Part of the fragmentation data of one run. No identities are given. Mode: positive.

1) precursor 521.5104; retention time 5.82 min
strong (>30%): 507.4950 339.9674 477.8148 451.4808 498.4789 508.0134 142.9335 323.9378 391.2552 229.9272 396.8946 316.8921 291.1134
medium (5-30%): 368.8304 404.7790 202.1084 324.8723 501.0832

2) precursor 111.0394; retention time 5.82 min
strong (>30%): 97.0288 111.0402 87.0012 96.0034 100.0122 97.0072 91.0229 99.0147
medium (5-30%): 87.0705

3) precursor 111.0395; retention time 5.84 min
strong (>30%): 88.0237 87.0045 97.0280 99.0158 100.0142 97.9021 109.0403 100.0349 111.0402 79.0202 96.0083 97.0464
medium (5-30%): 74.9735 77.9968

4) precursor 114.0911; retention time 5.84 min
strong (>30%): 114.0914 114.0029
medium (5-30%): 114.0178

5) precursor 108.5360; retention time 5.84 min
strong (>30%): 98.5127 97.5157
medium (5-30%): 99.0127

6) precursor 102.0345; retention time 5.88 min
strong (>30%): 97.0290 88.0239 91.0247 92.8949
medium (5-30%): 100.0738

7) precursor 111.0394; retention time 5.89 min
strong (>30%): 87.0040 91.0304 88.0244 95.0261 99.0126 106.0326
medium (5-30%): 91.1044

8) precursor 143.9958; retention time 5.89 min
strong (>30%): 121.9643 102.0350 77.0114
medium (5-30%): 104.0055 125.9827 125.0917 111.0380

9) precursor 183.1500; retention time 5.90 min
strong (>30%): 130.9781 165.0933 85.1006 97.9678 156.1401 160.9787 82.9503 159.9714

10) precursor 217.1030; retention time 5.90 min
strong (>30%): 217.1057 144.0359 175.9297
medium (5-30%): 107.0853

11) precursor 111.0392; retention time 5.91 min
strong (>30%): 99.0134 87.0018 79.0166 88.0237 97.0328 96.0100 99.9485 102.0322
medium (5-30%): 98.9612

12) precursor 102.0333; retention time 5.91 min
strong (>30%): 97.0282 88.0219
medium (5-30%): 88.9016 100.0300

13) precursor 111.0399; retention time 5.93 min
strong (>30%): 97.0280 87.0056 99.0096 96.0073 100.0300
medium (5-30%): 88.0210 99.9605 99.0305

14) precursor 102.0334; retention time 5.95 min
strong (>30%): 88.0237
medium (5-30%): 79.0148 97.0267 91.0266

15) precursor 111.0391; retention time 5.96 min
strong (>30%): 99.0127 88.0219 87.0019 100.0121 80.0129 92.9428 94.8983
medium (5-30%): 90.9243

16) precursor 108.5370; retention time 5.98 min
strong (>30%): 98.5114 97.5169

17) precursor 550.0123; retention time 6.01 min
strong (>30%): 537.9932 363.8991 229.9199 244.9319 253.1352 518.9953 264.9828 531.5343 412.8419 159.0100 475.6749 288.9162 540.5138 361.1134 399.8387 506.1065 469.9043 250.9103 280.9101 526.4865
medium (5-30%): 380.0047

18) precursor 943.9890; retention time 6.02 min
strong (>30%): 943.9958 182.0896 375.8231 466.8065 816.9493 684.7880 844.9418 406.1358 575.7422 120.9947 821.8432 379.2880 699.0635
medium (5-30%): 639.2261 650.9196 529.0940 321.0602 686.9069 824.8036 660.7400 799.3569 776.9609

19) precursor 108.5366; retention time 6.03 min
strong (>30%): 98.5110 87.0046 96.0073

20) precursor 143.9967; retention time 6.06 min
strong (>30%): 109.0340 111.0401 124.9539 102.0502 102.0040 102.0310 120.0453 103.0467 84.9594 131.9605 103.9548
medium (5-30%): 100.0260

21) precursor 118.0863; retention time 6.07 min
strong (>30%): 118.0868
medium (5-30%): 102.0743

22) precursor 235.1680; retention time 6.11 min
strong (>30%): 235.1714 179.1057 195.0242
medium (5-30%): 212.9906 217.1098 107.0607 219.1385 85.0621 233.2853 173.0779 200.0393 219.7422 212.0834 217.0365

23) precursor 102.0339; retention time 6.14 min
strong (>30%): 88.0235 97.0276
medium (5-30%): 79.0165

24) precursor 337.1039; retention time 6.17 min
strong (>30%): 337.1051
medium (5-30%): 251.8116 281.0666 121.0997 151.1040 224.1431 297.1409 277.9789 335.2444

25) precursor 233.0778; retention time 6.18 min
strong (>30%): 233.0776
medium (5-30%): 107.0750 136.0800 194.9881 217.1097

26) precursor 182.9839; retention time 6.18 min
strong (>30%): 159.9640 141.9606 177.9845 156.1401 123.0810 123.1163 121.0625 141.9819 97.9709

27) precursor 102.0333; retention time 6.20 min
strong (>30%): 88.0238 97.0249 93.0119

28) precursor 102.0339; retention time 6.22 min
strong (>30%): 97.0272 88.0234

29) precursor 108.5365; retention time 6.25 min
strong (>30%): 87.0055 105.0136 96.0151 102.9318 90.9489

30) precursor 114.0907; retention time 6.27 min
strong (>30%): 114.0913
medium (5-30%): 97.0621

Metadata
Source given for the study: Homo sapiens
Acquired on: maXis
Preparation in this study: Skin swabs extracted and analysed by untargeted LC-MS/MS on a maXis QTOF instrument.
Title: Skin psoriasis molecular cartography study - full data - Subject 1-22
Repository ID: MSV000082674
